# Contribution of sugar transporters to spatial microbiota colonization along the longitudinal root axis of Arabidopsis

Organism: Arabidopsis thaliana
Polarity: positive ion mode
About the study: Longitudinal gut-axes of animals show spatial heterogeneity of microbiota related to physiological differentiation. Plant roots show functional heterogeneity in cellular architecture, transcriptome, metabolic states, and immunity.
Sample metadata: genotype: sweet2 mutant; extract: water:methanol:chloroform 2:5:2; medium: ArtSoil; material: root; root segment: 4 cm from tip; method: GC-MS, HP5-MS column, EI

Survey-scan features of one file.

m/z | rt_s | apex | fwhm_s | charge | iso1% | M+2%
176.1 | 308 | 1.1e5 | 1 | 1 | 17 | 9
146.1 | 308 | 7.4e4 | 1 | - | - | -
191.1 | 308 | 1.4e4 | 1 | - | - | -
171.1 | 309 | 4.2e5 | 1 | 1 | 18 | 8
151.0 | 309 | 3.9e5 | 1 | 1 | 14 | 8
258.0 | 309 | 8.3e4 | 1 | 1 | 20 | 8
204.1 | 309 | 7.7e4 | 1 | 1 | 19 | 9
131.0 | 309 | 7.5e4 | 2 | 1 | 16 | 26
110.0 | 309 | 6.1e4 | 1 | 1 | 9 | -
66.0 | 309 | 5.8e4 | 2 | - | - | -
135.0 | 309 | 3.1e4 | 2 | - | - | -
192.0 | 309 | 2.9e4 | 1 | 1 | 18 | 8
186.1 | 309 | 2.7e4 | 1 | 1 | 18 | 10
94.6 | 309 | 2.5e4 | 1 | - | - | -
162.0 | 309 | 2.2e4 | 1 | - | - | -
138.0 | 309 | 2.2e4 | 1 | - | - | -
166.0 | 309 | 2.1e4 | 1 | 1 | 14 | 6
137.0 | 309 | 2.1e4 | 1 | - | - | -
155.0 | 309 | 2.0e4 | 1 | 1 | 16 | 28
88.0 | 309 | 1.6e4 | 2 | - | - | -
208.0 | 309 | 1.6e4 | 1 | 1 | 20 | 10
64.0 | 309 | 1.6e4 | 1 | - | - | -
100.0 | 309 | 1.2e4 | 2 | - | - | -
81.0 | 309 | 1.2e4 | 2 | - | - | -
191.0 | 316 | 4.4e4 | 1 | 1 | 18 | 10
159.0 | 320 | 1.3e4 | 1 | - | - | -
103.0 | 320 | 1.0e5 | 1 | - | - | -
78.0 | 320 | 6.7e4 | 2 | - | - | -
76.0 | 320 | 2.4e4 | 2 | - | - | -
184.0 | 320 | 5.9e5 | 1 | 1 | 11 | 4
77.0 | 320 | 4.8e5 | 1 | - | - | -
134.0 | 320 | 4.4e5 | 1 | 1 | 10 | 4
214.0 | 320 | 3.1e5 | 1 | 1 | 12 | 4
229.1 | 320 | 1.2e5 | 1 | 1 | 14 | 5
143.0 | 320 | 8.0e4 | 1 | 1 | 10 | 4
140.0 | 320 | 5.8e4 | 1 | 1 | 6 | -
120.0 | 320 | 4.5e4 | 1 | 1 | 12 | 5
110.0 | 320 | 3.3e4 | 2 | - | - | -
118.0 | 320 | 2.7e4 | 1 | - | - | -
91.0 | 320 | 2.1e4 | 1 | - | - | -
90.0 | 320 | 2.1e4 | 1 | - | - | -
63.0 | 320 | 1.8e4 | 2 | - | - | -
100.0 | 320 | 1.4e4 | 1 | - | - | -
73.1 | 322 | 5.8e5 | 1 | 1 | 11 | 23
108.0 | 322 | 6.9e4 | 1 | 1 | 10 | -
89.0 | 322 | 6.7e4 | 1 | - | - | -
88.1 | 322 | 4.8e4 | 1 | - | - | -
80.0 | 322 | 4.0e4 | 1 | - | - | -
81.0 | 322 | 2.7e4 | 1 | 1 | 5 | 12
123.0 | 322 | 1.6e4 | 1 | - | - | -
125.0 | 322 | 1.5e4 | 1 | - | - | -
96.0 | 322 | 1.2e4 | 1 | - | - | -
200.1 | 322 | 4.9e5 | 1 | 1 | 12 | 4
199.0 | 322 | 4.3e4 | 1 | - | - | -
157.0 | 322 | 2.1e4 | 1 | 1 | 7 | -
119.0 | 322 | 2.0e4 | 1 | - | - | -
156.0 | 322 | 1.6e4 | 1 | - | - | -
104.0 | 322 | 1.6e4 | 2 | - | - | -
177.1 | 322 | 1.5e4 | 1 | 1 | 14 | 8
216.1 | 322 | 1.3e4 | 1 | 1 | 17 | 6
191.1 | 323 | 5.6e4 | 1 | 1 | 18 | -
103.0 | 323 | 4.0e4 | 1 | - | - | -
281.0 | 324 | 1.2e5 | 1 | 1 | 29 | 17
133.0 | 324 | 2.2e4 | 3 | - | - | -
207.0 | 324 | 2.2e4 | 2 | 1 | 21 | 12
221.1 | 325 | 2.7e5 | 1 | 1 | 23 | 13
263.1 | 325 | 7.2e4 | 1 | 1 | 25 | 28
205.0 | 325 | 2.8e4 | 1 | 1 | 24 | -
175.0 | 325 | 2.0e4 | 1 | 1 | 21 | 29
262.1 | 325 | 1.8e4 | 1 | - | - | -
189.0 | 325 | 1.3e4 | 1 | 1 | 24 | -
132.1 | 328 | 2.3e4 | 1 | - | - | -
71.1 | 331 | 2.9e4 | 1 | - | - | -
85.1 | 331 | 2.3e4 | 1 | - | - | -
70.1 | 331 | 1.3e4 | 2 | - | - | -
155.0 | 331 | 1.1e4 | 1 | 1 | 15 | 6
117.0 | 333 | 1.2e4 | 1 | - | - | -
113.0 | 335 | 3.8e4 | 1 | 1 | 12 | -
281.0 | 338 | 6.9e4 | 1 | 1 | 27 | 18
85.1 | 340 | 1.3e4 | 2 | - | - | -
104.0 | 340 | 1.2e4 | 1 | - | - | -
89.0 | 340 | 1.1e4 | 2 | - | - | -
71.1 | 345 | 3.2e4 | 1 | - | - | -
70.1 | 345 | 1.3e4 | 2 | - | - | -
102.1 | 349 | 3.5e4 | 3 | - | - | -
131.1 | 352 | 7.3e4 | 2 | 1 | 14 | -
152.0 | 356 | 2.6e5 | 1 | 1 | 13 | 4
166.0 | 356 | 3.8e4 | 1 | - | - | -
167.0 | 356 | 3.1e4 | 1 | 1 | 19 | 5
122.0 | 356 | 1.4e4 | 1 | 1 | 15 | -
207.0 | 358 | 3.5e5 | 1 | 1 | 21 | 12
295.1 | 358 | 1.0e5 | 1 | 1 | 29 | 18
191.0 | 358 | 2.0e4 | 1 | 1 | 22 | -
279.1 | 358 | 1.2e4 | 1 | - | - | -
72.1 | 367 | 2.5e4 | 2 | - | - | -
151.0 | 368 | 1.1e4 | 1 | 1 | 17 | 7
71.1 | 368 | 4.0e4 | 2 | - | - | -
85.1 | 368 | 3.2e4 | 1 | - | - | -
70.1 | 368 | 1.2e4 | 3 | - | - | -
207.0 | 370 | 5.6e5 | 1 | 1 | 21 | 12
73.1 | 370 | 2.6e5 | 2 | 1 | 9 | -
295.1 | 370 | 1.6e5 | 1 | 1 | 30 | 19
191.0 | 370 | 2.8e4 | 1 | 1 | 23 | -
279.0 | 370 | 1.8e4 | 1 | - | - | -
133.0 | 370 | 1.2e4 | 2 | - | - | -
199.0 | 371 | 6.2e4 | 1 | 1 | 13 | 5
107.0 | 371 | 3.5e4 | 2 | - | - | -
110.0 | 371 | 2.0e4 | 2 | - | - | -
184.0 | 371 | 4.9e4 | 2 | 1 | 12 | 5
71.1 | 372 | 1.6e4 | 2 | - | - | -
73.0 | 373 | 1.8e5 | 2 | - | - | -
117.1 | 373 | 1.7e5 | 1 | 1 | 12 | 5
190.1 | 373 | 4.5e4 | 1 | - | - | -
191.1 | 373 | 4.4e4 | 1 | 1 | 24 | 10
66.0 | 373 | 2.4e4 | 2 | - | - | -
219.1 | 373 | 1.5e4 | 2 | 1 | 21 | 11
133.0 | 373 | 1.5e4 | 2 | - | - | -
117.0 | 379 | 1.4e4 | 1 | - | - | -
173.1 | 379 | 2.5e4 | 1 | 1 | 18 | 6
177.0 | 382 | 1.5e4 | 1 | 1 | 21 | 11
205.0 | 382 | 1.3e4 | 1 | 1 | 22 | -
133.0 | 382 | 1.1e4 | 2 | - | - | -
201.1 | 387 | 1.4e4 | 2 | 1 | 18 | 5
154.0 | 394 | 1.4e4 | 1 | 1 | 18 | 8
73.1 | 397 | 1.1e5 | 2 | - | - | -
201.1 | 397 | 6.9e4 | 1 | 1 | 17 | 5
83.1 | 397 | 2.6e4 | 1 | - | - | -
145.0 | 397 | 1.5e4 | 1 | - | - | -
117.0 | 397 | 1.4e4 | 2 | - | - | -
159.1 | 397 | 1.3e4 | 1 | - | - | -
71.1 | 398 | 2.1e4 | 2 | - | - | -
85.1 | 398 | 1.3e4 | 2 | - | - | -
244.0 | 400 | 1.4e4 | 1 | 1 | 17 | 10
187.1 | 401 | 2.7e4 | 1 | 1 | 17 | 5
103.0 | 401 | 2.3e4 | 2 | 1 | 13 | -
116.1 | 401 | 1.0e5 | 1 | 1 | 13 | 5
240.0 | 412 | 1.4e4 | 1 | 1 | 18 | 8
225.0 | 412 | 1.3e4 | 1 | 1 | 24 | 14
155.0 | 412 | 1.3e4 | 2 | 1 | 16 | 10
102.1 | 412 | 2.0e4 | 1 | - | - | -
169.1 | 413 | 5.2e4 | 2 | 1 | 12 | -
83.1 | 413 | 5.0e4 | 1 | 1 | 9 | -
97.1 | 413 | 4.8e4 | 2 | 1 | 11 | 4
154.1 | 413 | 4.8e4 | 2 | - | - | -
87.1 | 413 | 2.7e4 | 2 | - | - | -
82.1 | 413 | 2.1e4 | 1 | - | - | -
139.1 | 413 | 1.9e4 | 2 | - | - | -
126.1 | 413 | 1.9e4 | 2 | - | - | -
96.1 | 413 | 1.6e4 | 2 | - | - | -
124.1 | 413 | 1.5e4 | 2 | 1 | 13 | -
122.1 | 413 | 1.4e4 | 2 | - | - | -
67.0 | 413 | 1.2e4 | 2 | - | - | -
81.1 | 413 | 1.2e4 | 2 | - | - | -
95.1 | 413 | 1.2e4 | 2 | - | - | -
138.1 | 413 | 1.2e4 | 1 | - | - | -
281.0 | 415 | 3.1e4 | 1 | 1 | 30 | 19
228.0 | 416 | 1.1e4 | 1 | 1 | 12 | 6
83.1 | 417 | 5.0e4 | 1 | - | - | -
169.1 | 417 | 4.9e4 | 2 | 1 | 12 | -
154.1 | 417 | 4.6e4 | 1 | 1 | 12 | -
97.1 | 417 | 4.2e4 | 2 | 1 | 13 | -
87.1 | 417 | 2.3e4 | 1 | - | - | -
139.1 | 417 | 1.9e4 | 2 | 1 | 19 | -
126.0 | 417 | 1.8e4 | 2 | - | - | -
82.1 | 417 | 1.8e4 | 1 | - | - | -
96.1 | 417 | 1.6e4 | 1 | - | - | -
81.1 | 417 | 1.3e4 | 1 | - | - | -
124.1 | 417 | 1.2e4 | 2 | 1 | 15 | -
67.0 | 417 | 1.1e4 | 2 | - | - | -
84.1 | 419 | 7.5e4 | 2 | 1 | 8 | -
183.1 | 419 | 3.4e4 | 2 | - | - | -
142.1 | 419 | 1.9e4 | 2 | - | - | -
265.1 | 420 | 5.0e4 | 2 | 1 | 17 | 7
226.1 | 420 | 3.8e4 | 1 | 1 | 15 | 5
211.1 | 420 | 2.0e4 | 1 | - | - | -
152.0 | 424 | 8.4e4 | 1 | 1 | 13 | 4
167.1 | 424 | 2.8e4 | 1 | 1 | 16 | 5
147.1 | 428 | 4.0e6 | 2 | 1 | 18 | 9
73.1 | 428 | 2.5e6 | 2 | 1 | 10 | 10
133.0 | 428 | 1.4e6 | 2 | 1 | 16 | 8
220.1 | 428 | 1.0e6 | 1 | 1 | 19 | 9
235.1 | 428 | 9.9e5 | 1 | 1 | 20 | 9
146.1 | 428 | 5.8e5 | 2 | - | - | -
160.0 | 428 | 3.5e5 | 2 | 1 | 16 | 25
100.0 | 428 | 3.4e5 | 2 | 1 | 11 | 16
86.0 | 428 | 3.3e5 | 2 | 1 | 13 | 15
72.1 | 428 | 2.9e5 | 2 | - | - | -
89.0 | 428 | 2.5e5 | 2 | 1 | 10 | 5
131.0 | 428 | 2.4e5 | 2 | - | - | -
103.0 | 428 | 2.1e5 | 2 | 1 | 13 | 14
205.1 | 428 | 1.7e5 | 1 | 1 | 18 | 10
190.1 | 428 | 1.7e5 | 2 | 1 | 19 | 9
174.0 | 428 | 1.2e5 | 1 | - | - | -
117.0 | 428 | 9.1e4 | 2 | - | - | -
132.0 | 428 | 8.4e4 | 2 | - | - | -
119.0 | 428 | 8.0e4 | 2 | 1 | 14 | 7
163.0 | 428 | 7.1e4 | 2 | 1 | 21 | 9
70.0 | 428 | 6.7e4 | 2 | - | - | -
130.0 | 428 | 4.5e4 | 2 | - | - | -
115.0 | 428 | 4.3e4 | 2 | - | - | -
